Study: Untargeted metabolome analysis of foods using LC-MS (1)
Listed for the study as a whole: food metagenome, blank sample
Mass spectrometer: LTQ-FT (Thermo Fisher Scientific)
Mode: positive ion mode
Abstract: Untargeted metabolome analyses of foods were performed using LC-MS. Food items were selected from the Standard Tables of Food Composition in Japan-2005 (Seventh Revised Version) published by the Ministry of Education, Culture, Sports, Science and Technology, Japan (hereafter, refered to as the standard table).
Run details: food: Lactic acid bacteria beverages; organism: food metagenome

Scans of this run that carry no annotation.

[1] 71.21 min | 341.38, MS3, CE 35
mz,intensity
145.1149,105
148.9981,311
173.1422,114
233.1860,569
245.2472,149
251.4391,236
259.6152,241
268.1048,157
308.9887,168
323.4026,999

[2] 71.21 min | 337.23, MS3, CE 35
mz,intensity
190.9499,172
209.0476,141
211.2237,257
212.9954,265
239.2237,130
240.9371,153
243.2182,152
249.2922,110
309.3183,204
319.3109,999

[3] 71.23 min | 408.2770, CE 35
mz,intensity
211.2015,182
255.3086,140
283.2411,244
337.1153,145
341.3179,343
342.7680,132
355.0946,149
367.1635,117
390.2405,999
391.1616,503

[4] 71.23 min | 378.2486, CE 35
mz,intensity
145.0146,379
150.8920,201
160.9563,180
198.9025,212
218.8779,160
289.0232,199
329.2684,468
343.0905,383
360.1939,999
360.9574,649

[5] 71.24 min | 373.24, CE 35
mz,intensity
167.0659,70
169.1295,68
191.0346,70
279.2518,312
282.6992,118
283.3266,56
314.2473,61
329.1251,90
337.2671,285
355.1522,999

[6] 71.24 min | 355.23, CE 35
mz,intensity
175.1508,23
185.1205,31
205.1156,24
261.2003,38
295.1469,77
314.0122,190
319.3711,28
332.1095,35
337.2269,999
337.8297,44

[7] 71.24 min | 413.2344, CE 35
mz,intensity
257.1771,198
269.2156,287
283.1438,147
285.2472,271
291.1911,182
313.3916,113
325.0528,215
341.3673,195
377.3704,163
395.3101,999

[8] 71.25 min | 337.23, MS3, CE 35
mz,intensity
182.8559,410
197.2598,91
206.6204,117
215.1542,602
231.2748,156
243.3373,338
280.3692,122
295.4640,198
309.1707,997
319.4011,999

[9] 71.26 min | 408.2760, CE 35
mz,intensity
173.0292,156
255.0604,253
318.2791,266
323.3763,270
337.3743,232
341.2869,350
355.2386,360
373.3060,188
390.1530,999
391.3398,826

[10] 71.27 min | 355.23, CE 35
mz,intensity
179.1297,39
196.9482,27
225.0277,52
253.2416,28
261.3276,45
291.3150,44
295.2960,27
313.8525,403
331.2639,52
337.2557,999

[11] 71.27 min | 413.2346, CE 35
mz,intensity
267.8922,141
269.2649,285
299.2581,118
311.1988,199
325.1626,137
327.3827,92
339.7041,116
341.2222,217
367.3073,176
395.3318,999

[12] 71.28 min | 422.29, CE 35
mz,intensity
229.0450,391
257.0710,219
269.2799,255
311.1751,799
337.3869,999
355.2977,285
373.1676,528
386.9197,545
403.9210,737
405.1224,537

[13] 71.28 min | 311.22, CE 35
mz,intensity
151.1925,53
229.2115,81
253.0468,66
266.3028,47
268.9814,73
270.0086,115
275.1512,132
288.0999,66
293.2367,999
294.3284,80

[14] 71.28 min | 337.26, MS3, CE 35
mz,intensity
145.1674,104
167.5289,114
187.3055,106
211.2435,119
219.1747,110
231.3064,110
261.1872,115
301.2350,136
309.2131,244
319.2394,999

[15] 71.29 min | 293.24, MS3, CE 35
mz,intensity
186.9809,81
191.3252,126
207.2717,98
215.1536,107
221.3096,129
233.1650,75
235.3036,274
247.2972,77
251.3694,255
275.2128,999

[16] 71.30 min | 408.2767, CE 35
mz,intensity
267.3330,142
281.2650,132
324.1162,89
341.3428,250
344.9613,99
362.1298,154
372.9149,124
390.2643,999
391.1202,294
391.8855,112

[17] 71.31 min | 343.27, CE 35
mz,intensity
294.1214,24
325.2590,999

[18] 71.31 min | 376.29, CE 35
mz,intensity
167.1118,263
194.8986,212
235.2494,302
317.2319,166
327.2745,403
341.2171,999
344.0112,180
345.1107,280
358.3217,994
359.1221,726

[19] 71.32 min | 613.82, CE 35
mz,intensity
432.3903,239
478.2184,257
481.4627,999
596.2758,249

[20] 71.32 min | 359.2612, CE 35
mz,intensity
170.1108,27
180.9975,31
251.1974,146
253.1629,29
313.3290,21
315.3192,31
328.0591,64
340.6853,37
341.3229,999

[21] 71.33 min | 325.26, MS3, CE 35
mz,intensity
109.0337,75
137.0773,94
148.9669,67
151.0134,72
168.7822,254
219.0754,73
224.9227,75
247.3096,181
265.2995,68
307.2809,999

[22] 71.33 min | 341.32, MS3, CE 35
mz,intensity
148.0966,223
171.2247,47
197.1842,52
233.0765,113
247.3947,95
251.4221,86
253.3453,120
286.2353,104
313.4139,53
323.2377,999

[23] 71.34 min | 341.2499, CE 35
mz,intensity
307.1861,61
325.3035,999

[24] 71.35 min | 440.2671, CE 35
mz,intensity
151.0453,202
168.7955,125
180.9929,274
232.2513,140
356.3282,138
383.3280,260
394.1189,152
405.1921,141
422.3402,999
423.2201,240

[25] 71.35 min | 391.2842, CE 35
mz,intensity
148.9796,636
269.9044,279
279.7646,557
285.1642,336
301.3649,250
341.0646,264
343.0703,999
357.1882,608
361.2337,763
375.2068,464

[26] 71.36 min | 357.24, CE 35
mz,intensity
122.9236,24
190.8717,27
199.9922,28
213.0942,22
245.0434,49
263.2735,63
269.1392,22
277.2221,27
315.9738,37
339.2896,999

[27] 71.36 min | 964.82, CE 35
mz,intensity
642.3475,344
756.3803,286
769.2974,527
865.8708,414
935.1880,999

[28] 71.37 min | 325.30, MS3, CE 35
mz,intensity
154.9945,73
169.1518,80
183.2230,63
187.2894,70
211.1507,62
225.2226,206
247.2781,245
249.4019,63
289.2896,81
307.2203,999

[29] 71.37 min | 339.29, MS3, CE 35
mz,intensity
120.9304,34
177.1313,34
196.9664,51
198.7113,37
222.8169,41
259.1270,42
280.2780,37
283.2938,51
310.8663,47
321.3039,999

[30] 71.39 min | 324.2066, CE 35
mz,intensity
212.0641,26
268.1783,999

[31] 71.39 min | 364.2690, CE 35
mz,intensity
118.9699,135
125.0386,84
225.2844,145
226.8674,85
305.2029,186
306.2248,98
314.9402,88
328.8730,94
345.9619,999
347.1481,389

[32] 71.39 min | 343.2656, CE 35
mz,intensity
307.3570,74
325.3282,999

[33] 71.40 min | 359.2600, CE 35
mz,intensity
140.9923,29
196.9407,26
247.2044,42
251.2086,142
265.3109,99
301.0514,26
313.1736,50
322.8001,59
328.1646,28
341.2934,999

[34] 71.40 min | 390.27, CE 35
mz,intensity
235.1000,97
253.1531,75
329.9423,148
337.1042,68
341.3040,999
346.1846,73
354.3321,75
355.2679,348
359.1333,132
372.7144,512

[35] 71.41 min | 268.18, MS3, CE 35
mz,intensity
212.0743,999
224.3111,29

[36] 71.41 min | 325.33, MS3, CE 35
mz,intensity
135.0127,134
150.9448,169
164.9683,169
197.3031,141
211.0019,281
223.0351,277
247.1548,424
269.0701,155
288.7433,145
307.2162,999

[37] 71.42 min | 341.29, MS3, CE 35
mz,intensity
163.0634,999
298.9682,141
321.2125,223
323.2160,321

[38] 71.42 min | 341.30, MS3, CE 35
mz,intensity
147.2044,62
163.0005,38
231.0504,30
258.9904,35
297.1088,31
305.4852,66
323.2668,999
336.7316,68

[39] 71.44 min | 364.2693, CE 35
mz,intensity
137.1066,365
141.1744,381
164.9827,999
169.1773,169
199.1059,135
202.9838,195
277.2874,940
301.9868,316
315.2774,792
346.6958,710

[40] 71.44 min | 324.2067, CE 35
mz,intensity
212.1195,30
268.2203,999
306.2107,21

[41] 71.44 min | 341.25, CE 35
mz,intensity
135.0492,21
160.9896,22
186.9626,40
217.0263,25
230.8479,26
247.2612,78
259.2614,27
299.1100,27
323.3331,999

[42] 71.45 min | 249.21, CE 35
mz,intensity
114.8734,285
117.0199,297
147.1909,58
150.9316,39
172.9725,999
174.8937,83
176.8978,42
189.1945,117
213.1084,42
230.9819,285

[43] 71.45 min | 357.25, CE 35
mz,intensity
208.8982,27
228.8365,34
263.2628,24
290.3238,31
321.2747,45
326.3449,28
339.3438,999

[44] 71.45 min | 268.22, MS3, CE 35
mz,intensity
212.0497,999
252.1153,64

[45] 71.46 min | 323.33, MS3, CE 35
mz,intensity
169.1371,167
182.9314,218
189.1001,132
196.7272,249
208.9753,218
213.3034,132
247.3384,271
263.0096,145
295.2413,130
305.2679,999

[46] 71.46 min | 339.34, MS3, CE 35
mz,intensity
160.9639,54
187.0822,91
194.6324,29
197.1563,36
203.4551,158
240.9988,77
253.2672,33
297.3105,62
298.0892,28
321.3148,999

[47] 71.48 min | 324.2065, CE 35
mz,intensity
212.1465,29
268.1336,999

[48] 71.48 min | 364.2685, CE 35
mz,intensity
146.9986,261
149.1329,103
171.0162,118
261.2127,114
277.0888,199
295.3108,119
328.3210,119
336.3265,93
346.1611,999
347.0598,302

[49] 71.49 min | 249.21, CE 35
mz,intensity
116.8969,140
120.9642,42
172.9597,999
174.9567,154
176.9523,30
189.0967,39
193.1879,31
207.9580,40
221.0834,27
231.0043,263

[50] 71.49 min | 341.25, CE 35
mz,intensity
148.9008,24
169.0773,23
192.9128,23
305.2773,49
320.0325,31
323.3298,999

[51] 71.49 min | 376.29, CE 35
mz,intensity
221.0558,266
237.1817,178
291.2088,163
311.0129,252
326.9756,724
340.7509,725
344.9518,297
358.3538,999
359.2092,864
360.2700,403

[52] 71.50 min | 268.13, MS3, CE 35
mz,intensity
212.0582,999
252.0139,80

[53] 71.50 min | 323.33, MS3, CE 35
mz,intensity
133.1613,123
151.2210,112
154.8673,105
170.7527,125
182.9762,421
197.2400,95
245.2496,190
247.2240,264
287.1868,283
305.3581,999

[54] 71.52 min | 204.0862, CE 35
mz,intensity
95.8811,138
114.0189,416
126.0500,401
126.9801,62
137.9309,157
143.9118,968
149.9795,71
156.1275,143
167.9814,999
186.0623,376

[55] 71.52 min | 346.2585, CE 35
mz,intensity
211.2062,180
222.1094,189
223.0317,192
241.1674,211
275.2682,595
293.3177,293
311.2390,259
315.1625,453
328.1596,999
329.1384,493

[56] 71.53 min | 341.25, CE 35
mz,intensity
135.1565,27
160.9715,23
217.2581,20
245.1720,29
247.1983,52
295.1289,37
305.2305,33
323.2807,999

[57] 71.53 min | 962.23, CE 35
mz,intensity
863.6412,999

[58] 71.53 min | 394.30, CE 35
mz,intensity
307.7804,565
334.2156,142
345.1538,808
353.3432,319
359.1254,272
364.3675,191
376.3952,343
377.2780,999
379.2460,185
384.9865,415

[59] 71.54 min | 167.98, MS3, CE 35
mz,intensity
109.9521,412
121.9350,98
126.0204,879
138.0633,135
150.0015,999

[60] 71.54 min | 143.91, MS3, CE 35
mz,intensity
126.0067,999
